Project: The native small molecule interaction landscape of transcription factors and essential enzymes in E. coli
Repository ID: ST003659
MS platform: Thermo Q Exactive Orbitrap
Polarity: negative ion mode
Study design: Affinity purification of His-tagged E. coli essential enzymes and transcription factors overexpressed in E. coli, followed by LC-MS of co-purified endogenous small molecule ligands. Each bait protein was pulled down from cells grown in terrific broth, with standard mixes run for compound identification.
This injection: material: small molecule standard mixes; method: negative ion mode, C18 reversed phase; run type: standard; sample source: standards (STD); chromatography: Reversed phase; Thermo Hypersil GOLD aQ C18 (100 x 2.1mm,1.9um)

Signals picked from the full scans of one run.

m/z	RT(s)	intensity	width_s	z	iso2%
265.021	296	3.1e4	8	-	-
299.186	296	2.8e4	50	-	-
252.002	296	2.7e4	27	-	-
263.943	296	2.6e4	10	-	-
309.174	296	2.5e4	13	-	-
416.862	296	2.3e4	11	-	-
258.943	296	2.3e4	24	-	-
439.118	297	1.2e5	6	-	-
381.113	297	1.1e5	6	-	-
252.901	297	3.5e4	32	-	-
150.953	297	2.7e4	36	-	-
326.980	297	2.4e4	10	-	-
412.849	297	2.2e4	7	-	-
367.285	298	6.9e4	24	-	-
391.234	298	4.3e4	109	-	-
340.885	298	3.0e4	22	-	-
228.915	298	3.0e4	26	-	-
239.953	298	2.8e4	8	-	-
237.970	298	2.4e4	9	-	-
211.133	299	2.5e4	8	-	-
216.997	299	2.4e4	5	-	-
218.925	299	2.3e4	15	-	-
224.920	300	2.9e4	23	-	-
329.128	301	5.1e4	24	-	-
536.816	301	2.5e4	11	-	-
341.270	301	2.4e4	9	-	-
178.954	302	2.5e4	21	-	-
496.834	303	2.7e4	21	-	-
257.103	303	2.2e4	9	-	-
260.922	304	3.0e4	38	-	-
394.891	304	2.8e4	30	-	-
442.841	304	2.7e4	34	-	-
574.811	304	2.6e4	5	-	-
176.928	306	2.8e4	35	-	-
412.869	306	2.7e4	29	-	-
381.301	306	2.5e4	9	-	-
225.989	306	2.4e4	10	-	-
636.780	306	2.1e4	5	-	-
260.956	306	2.0e4	17	-	-
225.186	308	3.1e4	26	-	-
